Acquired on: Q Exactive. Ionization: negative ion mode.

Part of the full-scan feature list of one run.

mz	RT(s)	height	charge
101.004	671	1.3e5	-
218.024	671	1.3e5	-
452.983	671	7.7e4	-
424.255	671	7.6e4	-
422.779	671	7.3e4	-
135.074	672	4.5e5	-
422.791	672	4.3e5	-
135.046	672	3.3e5	-
422.985	672	3.2e5	-
421.998	672	2.3e5	-
138.038	672	2.2e5	-
278.057	672	2.0e5	-
282.021	672	1.8e5	-
422.977	672	1.4e5	-
279.042	672	1.0e5	-
307.026	672	9.0e4	-
304.983	672	8.4e4	-
423.270	672	8.2e4	-
440.981	672	6.8e4	-
227.202	674	1.3e5	-
516.959	674	1.1e5	-
403.993	675	2.2e5	-
424.051	675	8.1e4	-
378.037	675	4.7e5	-
110.025	675	4.7e5	-
282.519	675	2.4e5	-
402.996	675	1.7e5	-
379.068	675	9.7e4	-
427.030	675	9.5e4	-
381.039	675	8.2e4	-
422.960	675	7.0e4	-
289.012	675	6.3e4	-
278.952	675	4.8e4	-
176.020	677	4.6e5	-
422.257	677	8.6e4	-
421.044	677	7.7e4	-
308.979	677	7.2e4	-
157.012	678	3.2e5	-
527.066	678	1.1e5	-
175.022	678	8.6e4	-
422.934	678	7.3e4	-
322.050	678	4.6e4	-
362.042	680	2.7e5	-
104.035	680	2.6e5	-
135.048	680	1.5e5	-
161.046	680	1.2e5	-
86.025	680	1.2e5	-
136.041	680	1.1e5	-
319.045	680	1.1e5	-
392.028	680	8.0e4	-
438.009	680	5.4e4	-
135.039	681	4.6e5	-
426.032	681	3.5e5	-
112.988	681	3.4e5	-
98.967	681	1.6e5	-
142.051	681	1.5e5	-
352.042	681	1.5e5	-
199.171	681	1.5e5	-
449.034	681	1.2e5	-
115.040	681	1.2e5	-
129.056	681	1.1e5	-
423.078	681	1.0e5	-
438.996	681	7.8e4	-
277.057	681	7.4e4	-
233.011	681	5.2e4	-
655.087	681	4.5e4	-
321.028	681	4.4e4	-
377.016	681	4.4e4	-
742.072	683	1.1e5	-
426.084	683	9.5e4	-
326.974	683	4.9e4	-
362.053	683	4.8e4	-
598.104	684	6.2e4	-
423.251	684	2.2e5	-
96.009	684	8.7e4	-
467.046	684	7.5e4	-
348.027	684	4.4e4	-
501.000	684	4.3e4	-
429.088	685	4.8e4	-
228.997	686	5.6e5	-
425.081	686	5.1e5	-
241.012	686	3.9e5	-
422.800	686	2.0e5	-
157.087	686	1.0e5	-
259.023	686	8.3e4	-
233.155	686	6.6e4	-
136.041	686	5.8e4	-
452.994	687	1.3e5	-
432.092	687	8.1e4	-
422.791	687	1.8e5	-
91.022	687	1.7e5	-
177.041	687	6.7e4	-
88.041	687	5.6e4	-
557.082	687	4.1e4	-
423.996	688	4.6e4	-
244.971	689	6.5e4	-
146.025	689	5.8e4	-
83.025	689	4.7e4	-
438.023	690	2.4e5	-
465.090	690	1.1e5	-
116.035	690	1.1e5	-
130.088	690	9.9e4	-
404.006	690	5.7e4	-
309.993	690	4.8e4	-
121.041	690	4.3e4	-
275.089	691	8.3e4	-
511.106	691	8.3e4	-
423.265	691	6.4e4	-
184.986	692	3.3e5	-
285.073	692	2.9e5	-
423.254	692	2.1e5	-
341.074	692	1.9e5	1
105.758	692	1.6e5	-
207.007	692	1.3e5	-
206.031	692	8.5e4	-
713.506	692	5.8e4	-
460.005	692	5.6e4	-
402.012	692	5.3e4	-
385.009	692	4.5e4	-
130.015	692	4.1e4	-
277.145	693	6.5e4	-
534.996	693	6.0e4	-
158.083	693	5.9e4	-
119.035	693	5.8e4	-
381.011	693	5.1e4	-
307.031	693	4.8e4	-
441.070	693	4.5e4	-
135.044	695	1.1e5	-
235.046	695	5.2e4	-
533.087	696	9.4e4	-
135.073	696	3.4e5	-
143.072	696	7.3e4	-
683.000	696	6.4e4	-
185.082	696	6.3e4	-
337.012	696	5.5e4	-
286.077	696	4.3e4	-
135.037	698	2.4e5	-
403.009	698	4.2e4	-
459.002	699	2.5e5	-
365.035	699	1.6e5	-
689.009	699	4.8e4	-
134.989	699	4.5e5	-
334.011	699	3.2e5	-
423.248	699	1.4e5	-
439.023	699	7.4e4	-
263.022	699	5.6e4	-
82.030	699	5.5e4	-
146.025	699	5.2e4	-
144.031	699	5.2e4	-
387.016	699	4.9e4	-
112.988	701	4.3e5	-
293.050	701	1.9e5	-
83.014	701	1.8e5	-
188.982	701	1.3e5	-
929.303	701	1.0e5	-
84.009	701	9.9e4	-
149.010	701	7.7e4	-
220.179	701	6.1e4	-
304.983	701	5.6e4	-
238.979	701	5.5e4	-
152.036	701	4.9e4	-
124.041	701	4.6e4	-
480.984	701	4.4e4	-
353.044	701	4.3e4	-
445.005	702	5.4e4	-
295.031	702	4.3e4	-
335.043	702	4.2e5	1
71.014	702	3.3e5	-
667.027	702	1.5e5	-
371.540	702	1.1e5	2
100.041	702	1.1e5	-
111.020	702	9.8e4	-
93.035	702	8.8e4	-
102.020	702	6.6e4	-
159.067	702	6.1e4	-
136.041	702	4.8e4	-
101.036	702	4.7e4	-
123.057	702	4.5e4	-
135.025	704	4.5e5	-
134.988	704	3.8e5	-
72.993	704	1.3e5	-
239.004	704	1.2e5	-
395.029	704	1.2e5	-
310.989	704	1.2e5	-
145.051	704	8.6e4	-
535.085	704	8.3e4	-
171.103	704	8.2e4	-
73.030	704	8.0e4	-
114.056	704	7.3e4	-
259.023	704	6.4e4	-
87.045	704	5.5e4	-
143.035	704	5.2e4	-
254.989	704	4.8e4	-
340.063	704	4.6e4	-
238.008	704	4.3e4	-
350.042	705	2.7e5	-
334.047	705	8.7e4	-
744.088	705	1.9e5	-
404.029	705	9.1e4	-
318.047	705	8.5e4	-
365.022	705	7.6e4	1
474.976	705	5.6e4	-
135.048	705	5.6e4	-
643.120	705	5.2e4	1
125.036	705	4.7e4	-
230.000	705	4.3e4	-
127.040	705	4.3e4	-
125.025	705	4.2e4	-
301.035	706	4.2e4	-
568.073	707	8.2e4	-
291.088	707	6.7e4	-
83.025	707	5.4e4	-
364.053	707	5.0e4	-
135.040	708	7.8e4	-
424.056	708	5.2e4	-
135.025	710	4.1e5	-
134.989	710	2.2e5	-
168.981	710	2.2e5	-
130.051	710	1.1e5	-
417.054	710	6.6e4	-
230.987	710	4.9e4	-
394.033	710	4.9e4	-
109.041	710	4.7e4	-
174.017	710	4.3e4	-
483.044	711	1.1e5	1
439.035	711	8.2e4	1
87.009	713	4.7e5	-
424.042	713	4.7e5	-
205.036	713	9.8e4	-
819.172	713	9.4e4	1
348.058	713	5.8e4	-
427.043	713	5.8e4	-
440.999	714	1.1e5	-
408.060	714	6.3e4	-
841.157	714	2.3e5	1
100.988	714	1.6e5	-
143.108	714	1.5e5	-
393.049	714	1.4e5	1
427.055	714	1.3e5	1
337.042	714	1.2e5	-
321.047	714	9.6e4	-
353.054	714	8.1e4	-
188.020	714	6.7e4	-
422.039	714	4.9e4	-
863.137	714	4.8e4	-
336.058	714	4.7e4	-
179.020	714	4.5e4	-
121.041	714	4.3e4	-
374.998	714	4.2e4	-
304.996	716	3.8e5	-
312.008	716	2.4e5	-
611.108	716	4.9e4	-
279.036	716	9.0e4	-
126.020	716	8.1e4	-
235.027	716	5.3e4	-
349.042	717	4.4e5	-
338.967	717	2.9e5	1
381.049	717	2.8e5	-
306.067	717	2.3e5	2
304.000	717	9.8e4	-
166.975	717	9.7e4	-
619.152	717	9.3e4	-
269.015	717	7.8e4	-
175.017	717	5.4e4	-
193.036	717	4.9e4	-
322.972	719	9.9e4	-
667.067	719	2.5e5	1
452.083	719	6.4e4	-
137.025	719	6.3e4	-
154.015	719	5.7e4	-
158.010	719	5.4e4	-
633.131	720	4.4e5	1
618.159	720	1.8e5	-
588.077	720	9.3e4	-
333.029	720	6.7e4	2
611.097	720	5.7e4	-
340.983	720	5.2e4	-
128.036	721	5.3e5	-
96.970	721	5.1e5	-
265.020	721	4.0e5	-
308.073	721	2.7e5	2
135.035	721	7.9e4	-
128.968	721	6.6e4	-
616.153	721	6.3e4	-
221.939	721	6.2e4	-
416.944	721	6.1e4	-
278.016	721	6.1e4	-
247.008	721	5.7e4	-
276.073	721	5.3e4	-
306.000	721	5.0e4	-
220.179	721	4.4e4	-
204.980	721	4.3e4	-
119.035	721	4.2e4	-
307.012	722	2.8e5	1
281.016	722	1.6e5	-
611.200	722	8.2e4	-
591.068	722	8.0e4	1
306.016	722	7.9e4	-
148.955	722	4.7e5	-
90.992	722	1.5e5	-
200.966	722	1.4e5	-
304.061	722	6.1e4	-
649.103	722	5.7e4	1
122.025	722	5.4e4	-
610.117	722	4.6e4	-
148.034	722	4.6e4	-
757.066	722	4.2e4	-
211.972	722	4.2e4	-
298.918	724	2.9e5	-
273.006	724	1.2e5	-
110.970	724	1.2e5	-
88.966	724	8.9e4	-
132.995	724	7.7e4	-
269.943	724	6.9e4	-
290.947	724	5.5e4	-
186.965	724	4.1e4	-
270.939	725	2.2e5	-
258.062	725	1.2e5	-
233.011	725	1.2e5	-
554.125	725	8.7e4	1
380.053	725	5.8e4	-
209.976	725	1.8e5	-
88.985	725	8.3e4	-
366.928	725	7.8e4	1
359.074	725	6.8e4	-
302.053	725	6.1e4	-
201.041	725	4.4e4	-
288.950	727	5.5e5	-
390.982	727	1.9e5	1
287.954	727	1.5e5	-
595.925	727	1.5e5	1
261.073	727	1.3e5	-
88.991	727	9.8e4	-
135.025	727	6.4e4	-
558.539	727	6.3e4	1
289.949	727	6.1e4	-
348.917	727	5.1e4	-
426.070	728	1.2e5	-
389.986	728	4.6e4	-
217.036	728	1.1e5	-
275.018	728	8.6e4	-
709.120	728	8.4e4	-
594.927	728	7.1e4	-
229.047	729	4.5e4	-
204.999	730	3.7e5	1
247.058	730	9.5e4	-
408.023	730	5.9e4	-
112.041	730	5.1e4	-
89.011	730	4.6e4	-
303.036	730	4.6e4	-
559.040	730	4.6e4	-
204.015	730	4.2e4	-
135.072	730	4.1e4	-
388.967	730	4.1e4	-
392.037	731	8.1e4	-
251.962	731	3.0e5	-
403.993	731	2.8e5	-
78.959	731	1.4e5	-
392.904	731	7.7e4	-
395.028	731	5.3e4	-
390.037	732	1.5e5	-
494.445	732	9.1e4	-
252.461	733	5.0e5	2
339.055	733	2.8e5	1
408.048	733	1.6e5	-
118.942	733	7.4e4	-
253.459	733	5.9e4	-
98.956	733	4.6e4	-
179.020	733	4.2e4	-
272.041	734	1.2e5	1
422.040	734	4.8e4	-
603.911	734	4.2e4	-
504.930	734	5.1e5	-
128.036	734	4.9e5	-
336.051	734	2.5e5	1
194.928	734	2.2e5	-
402.996	734	1.8e5	-
174.041	734	1.2e5	-
293.052	734	1.2e5	1
442.018	734	9.8e4	-
494.944	734	9.2e4	2
138.971	734	8.6e4	-
158.925	734	8.4e4	-
81.046	734	6.9e4	-
272.993	734	6.6e4	-
134.048	734	6.4e4	-
274.057	734	4.6e4	-
344.979	734	4.2e4	-
445.009	736	1.1e5	1
527.908	736	4.4e4	-
157.087	736	6.9e4	-
406.032	737	7.6e4	-
87.009	739	5.2e5	-
407.028	739	3.2e5	1
191.011	739	1.9e5	-
365.037	739	1.9e5	-
191.007	739	6.9e4	-
450.949	739	5.0e4	-
180.990	739	4.5e4	-
290.968	740	1.8e5	-
